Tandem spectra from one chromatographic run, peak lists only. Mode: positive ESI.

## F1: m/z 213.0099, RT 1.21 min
strong (>30%): 116.0031 137.0007 146.0066
medium (5-30%): 97.9921 106.9996 117.0002 125.0136 128.0472 134.9820 135.0515 136.0560 137.1304 137.9970 143.0293 146.9996 153.9925 154.9842 155.0108 171.0531 176.0074 177.0009 177.1669 195.1712
weak (<5%): 90.9817 132.1482 139.1110 140.0938 153.0609

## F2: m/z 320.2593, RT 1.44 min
strong (>30%): 162.9725 180.9832 240.9866
medium (5-30%): 111.0241 116.9657 134.9777 147.9466 163.9762 173.9853 184.9827 191.9507 204.9323 242.0253 244.9759 260.9386 276.9852
weak (<5%): 164.9695 166.9673 198.9521 241.9913 242.9797 259.0034

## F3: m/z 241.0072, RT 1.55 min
strong (>30%): 162.9730 180.9836
medium (5-30%): 54.0189 112.9529 123.0798 129.0534 147.0019 147.9516 161.9420 163.9707 164.9726 171.0531 174.9872 176.0808 178.9545 181.9902 193.0662 194.9591 200.9884 204.0664 223.1336 230.1217 231.9727
weak (<5%): 116.9743 119.0190 133.0853 134.9754 161.0872 198.9934 212.9391 217.0763 224.1751 224.9772 225.0011

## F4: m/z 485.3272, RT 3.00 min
strong (>30%): 154.9694 261.1960 319.2467 337.2504 412.2817 413.2617 413.2910 414.2688 430.2980 466.3107 470.2863 483.2446
medium (5-30%): 101.0006 157.8910 177.1280 199.1443 205.1576 209.1238 226.9484 229.1931 240.0270 241.7811 249.1379 306.6948 323.1730 330.6849 338.2598 345.1353 350.8935 377.0971 394.1121 419.1339 422.9309 423.0823 428.1602 482.1980

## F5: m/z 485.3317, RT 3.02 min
strong (>30%): 131.0820 154.1183 162.9665 178.9624 210.1319 215.1806 219.0271 225.1353 226.9484 227.1430 235.1258 241.1748 263.1281 269.1076 285.1310 287.1235 289.1737 303.1078 329.1341 335.1464 366.2411 367.1327 372.1018 385.9891 394.1353 408.0020 412.2757 413.2638 413.4297 424.8272 425.1923 431.3317 443.2565 466.2482 470.2902 482.3679

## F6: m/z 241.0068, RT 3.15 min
strong (>30%): 162.9735 180.9829
medium (5-30%): 95.0167 114.9559 127.1100 128.0089 137.1326 140.1431 143.1268 149.0548 149.0985 159.9100 159.9528 162.9386 163.0732 164.9461 164.9640 168.8171 174.0562 176.0596 180.8065 183.2171 189.1301 197.9683 198.9875 199.9863 201.0316 210.1637 211.0733 217.0322 218.1123 221.0726 239.0844 239.1182 239.1595 239.1921

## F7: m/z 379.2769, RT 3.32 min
strong (>30%): 377.2276
medium (5-30%): 138.1245 140.0652 146.0984 156.9819 157.1041 176.1095 199.1147 202.1161 202.1473 209.0370 214.9965 220.9333 223.8888 240.8811 248.1428 255.8528 271.2725 293.1968 294.9438 298.2334 299.1275 313.1991 318.9616 319.0505 329.7838 331.1619 335.0367 335.1861 337.0282 339.1905 353.1989 360.2301 361.1559 376.9185 377.1874

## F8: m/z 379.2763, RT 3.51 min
strong (>30%): 377.1825
medium (5-30%): 110.9360 162.9715 164.0070 209.0775 213.1307 218.1122 220.9305 227.1910 243.9421 253.0916 255.0657 268.1716 269.1337 280.1201 284.1642 285.1646 287.1299 298.3197 303.1547 305.0137 305.3613 331.1731 331.9304 332.9607 334.2072 337.1236 339.0919 358.1714 359.2342 377.2318 377.2642

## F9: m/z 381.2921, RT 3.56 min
strong (>30%): 379.2451
medium (5-30%): 106.0884 144.0975 165.1330 176.9905 196.8978 214.1403 216.9037 230.9545 243.0143 281.1707 285.1080 288.0486 288.0925 293.2216 295.1606 298.9427 299.1663 300.1928 301.2210 303.1574 304.2746 304.9726 305.2020 305.2576 319.9157 324.0180 337.0585 339.3309 361.1344 368.9734 371.1513 378.1801 378.2343 379.1968 379.7527

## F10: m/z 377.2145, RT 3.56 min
strong (>30%): 136.0352 148.1067 155.0538 178.9149 188.9143 197.1408 205.0894 226.0473 238.9710 241.1712 253.0763 279.2289 294.1423 298.1863 299.8895 301.1796 317.1777 357.2051 358.3116 375.1586 375.2412 375.7115

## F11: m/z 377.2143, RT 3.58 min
strong (>30%): 96.9781 107.9637 162.9693 177.0328 195.1344 199.1069 210.0832 223.8775 230.9679 234.0109 251.1301 272.0965 300.9136 302.2059 310.8206 311.1609 319.2114 323.2519 331.3113 340.0569 340.1706 369.3173

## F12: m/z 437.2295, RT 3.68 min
strong (>30%): 153.0459 165.0870 181.0557 197.1324 201.1505 201.8961 237.1596 248.0025 269.2844 281.2907 289.0423 292.1663 300.9069 301.1104 302.1783 303.1194 316.8994 326.2388 336.8831 350.9039 351.2954 355.1959 359.3706 360.1329 360.9263 363.4369 367.1867 368.1673 378.0755 378.9349 384.7125 385.8842 391.1396 393.2359 395.2943 407.3278

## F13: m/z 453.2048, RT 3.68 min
strong (>30%): 99.9873 107.0888 140.0515 179.1118 187.0292 192.1468 208.9542 218.9083 220.9339 229.1240 235.0835 239.1801 263.1292 295.1532 296.8991 301.1761 306.2317 317.9577 348.6637 370.8523 373.2241 391.2262 393.2004 398.3026 407.3238 416.0643 430.6591 437.3453

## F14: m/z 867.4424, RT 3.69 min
strong (>30%): 453.1678 454.1713
medium (5-30%): 455.1697
weak (<5%): 132.9822 226.9513 254.2741 285.8846 297.2421 310.2315 373.8933 390.1328 393.8675 417.7829 437.1898 452.7373 453.0040 453.2370 453.2828 453.4149 453.8896 454.2669 454.8906 456.1701 512.0656 521.1512 568.1905 608.3319 673.1942 680.2908 688.7555 713.1400 736.7383 745.9211 747.0899 784.1177 800.5053

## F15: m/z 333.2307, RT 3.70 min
strong (>30%): 50.9190 68.9774 123.0159 179.9621 242.8777 251.1206 257.9751 258.8860 259.0301 264.0790 267.1142 295.8783 316.3135 331.1980

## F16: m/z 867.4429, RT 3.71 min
strong (>30%): 453.1667
medium (5-30%): 453.2417 454.1699 455.1652
weak (<5%): 437.1902 439.1947 453.8479 456.1550 457.1762 612.7961 618.8348 655.0119 682.8152 700.9657 775.2281 800.0211

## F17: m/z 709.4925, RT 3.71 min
strong (>30%): 437.1929
medium (5-30%): 135.0044 175.0369 287.1813 413.2523 419.2442 438.2037 439.2013 445.1779 497.9806 510.8460 550.8339 551.7161 565.1117 588.8066 652.8799 667.9951

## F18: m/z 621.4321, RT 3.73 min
strong (>30%): 185.0101 252.1148 305.1706 314.9561 437.1908 438.1962 456.8319 581.1404 602.3690 603.2776
medium (5-30%): 158.9630 290.2003 326.8320 344.9027 356.9192 391.0805 417.1364 453.1649 464.2833 486.2878 516.5960 543.1414

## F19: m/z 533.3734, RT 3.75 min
strong (>30%): 95.0479 225.0133 268.2960 282.8949 324.2257 324.8530 345.1060 375.8889 392.9164 397.2074 411.5028 415.1111 419.1872 437.2131 438.2032 453.1735 492.3443 497.0353 504.2842 528.5130 531.2336

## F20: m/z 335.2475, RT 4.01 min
strong (>30%): 157.1543 172.0983 179.9639 197.0303 197.9742 201.0657 204.9382 207.0973 213.1629 217.1497 219.0980 223.1338 235.9873 247.2384 257.9761 258.2671 268.0677 269.1570 270.0979 274.9263 275.9897 292.9727 301.2139 304.9376 314.0526 333.1305 333.1903 333.2335

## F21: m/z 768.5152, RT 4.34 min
strong (>30%): 140.1548 154.0441 214.9210 226.9480 229.1987 242.9330 281.1466 301.1745 311.0620 380.2521 386.2273 404.2106 413.2554 436.1716 440.1116 470.7917 521.8361 565.8107 575.0108 594.7541 637.4138 646.3303 647.3369 665.4168 666.4297 689.6941 693.4249 718.8777 720.7195 721.7027 727.0634 766.4525

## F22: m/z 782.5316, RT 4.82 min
strong (>30%): 158.9653 226.9511 302.2032 349.9981 358.1187 371.1697 374.9398 389.7903 404.1488 404.2112 405.2175 410.1551 430.9185 492.8998 525.8257 572.9042 584.9013 604.3034 642.8360 646.0131 658.2434 660.3420 661.3680 672.6820 674.1484 675.6733 679.4437 683.7867 685.2704 689.7311 704.3613 711.7366 716.3677 726.4308 731.3461 741.5569

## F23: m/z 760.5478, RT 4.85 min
strong (>30%): 140.1401 194.1139 212.1272 234.1870 283.2020 284.2073 311.1982
medium (5-30%): 123.1205 144.1015 167.1437 168.1381 184.1325 214.1436 217.1498 225.1565 226.9515 235.1781 248.1642 249.1694 254.2125 262.1793 286.1829 325.2091 333.2554 353.2036 362.2379 382.2343 397.2829 492.3485 520.3565 661.4311 672.3167 681.9991 703.4069 732.5007 732.9302

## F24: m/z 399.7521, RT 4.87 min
strong (>30%): 107.0991 121.1015 154.9868 215.9171 222.0766 235.1934 236.1403 249.0918 262.1747 267.1056 285.1147 288.1228 291.2079 298.1381 305.0802 308.3000 314.1732 316.0977 335.1598 352.8859 360.9301 373.2084 376.1917 377.7390 392.7349 393.2240

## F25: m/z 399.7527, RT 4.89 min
strong (>30%): 91.0538 123.0511 126.1338 142.0434 166.1215 188.9140 193.1288 222.0732 234.1805 242.1338 249.0893 250.0683 260.9416 278.1755 280.9234 283.9597 296.2888 305.1680 314.1723 323.0762 328.1495 336.1794 340.8715 348.0282 349.2013 351.2054 353.1738 354.1762 357.1519 371.9524 372.2105 378.0364 388.4011 393.2394 396.2082 397.0324

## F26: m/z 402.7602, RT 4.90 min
strong (>30%): 399.7188 400.2208 400.7199
medium (5-30%): 121.0999 193.1325 224.1006 234.1852 249.1378 250.0935 264.1951 267.0993 268.1012 286.1131 289.2957 300.1441 308.1529 312.1301 317.1560 319.1648 321.1550 335.1211 335.1684 336.1689 353.1658 355.1992 357.1857 363.1748 365.1759 374.2199 385.0477 387.0885 392.7240 395.2029 399.2001 401.2216

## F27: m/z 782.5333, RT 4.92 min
strong (>30%): 401.2400 404.2140 405.2181 644.3608 660.3591 679.4394 680.4388
medium (5-30%): 347.1924 376.1811 422.2208 521.2916 522.2980 531.2777 589.3256 603.3303 612.3629 661.3622 683.3845 707.4363 725.4446 726.4437 727.4627

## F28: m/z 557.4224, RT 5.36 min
strong (>30%): 301.1734 302.1791
medium (5-30%): 144.1047 167.1077 233.0775 279.1824 287.1578 293.2114 299.1698 304.1011 304.2989 305.1673 319.1866 335.1471 362.9403 408.1516 418.8859 424.9142 425.1152 456.8535 458.3177 465.2272 490.0953 493.1043 507.0622 515.1095 515.2089 524.3541 526.3471 536.9957 537.3766 555.4288

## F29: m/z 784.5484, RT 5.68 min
strong (>30%): 170.9595 216.9298 243.9393 403.2583 404.2212 405.2147 413.2643 463.2503 495.0629 528.0323 553.3293 553.8115 589.3108 605.3562 610.4190 613.0125 615.3893 624.8781 630.7410 643.8612 644.3589 652.0613 658.3411 660.3592 661.3582 675.1621 681.4510 697.9132 714.2610 723.2335 726.2975 729.4650 730.4002 740.4861 752.3851 782.4694

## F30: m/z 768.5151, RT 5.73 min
strong (>30%): 176.9773 214.1316 216.9242 222.1957 226.9514 317.3656 353.2674 387.8294 418.8412 445.8250 474.2705 490.2588 516.7999 541.0471 569.7427 614.4032 623.8297 630.0223 630.7767 646.3450 649.6305 655.3608 659.8896 667.9800 687.7430 693.4349 707.8630 709.0811 711.4316 712.4443 716.6941 725.2477 749.4797 763.5060 764.5062 765.5362

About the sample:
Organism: Cyanobacteria
MS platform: maXis
Preparation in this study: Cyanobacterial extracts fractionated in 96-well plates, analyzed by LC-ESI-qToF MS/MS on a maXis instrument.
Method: LC-ESI-qToF MS/MS, maXis
Title: Cyanobacteria
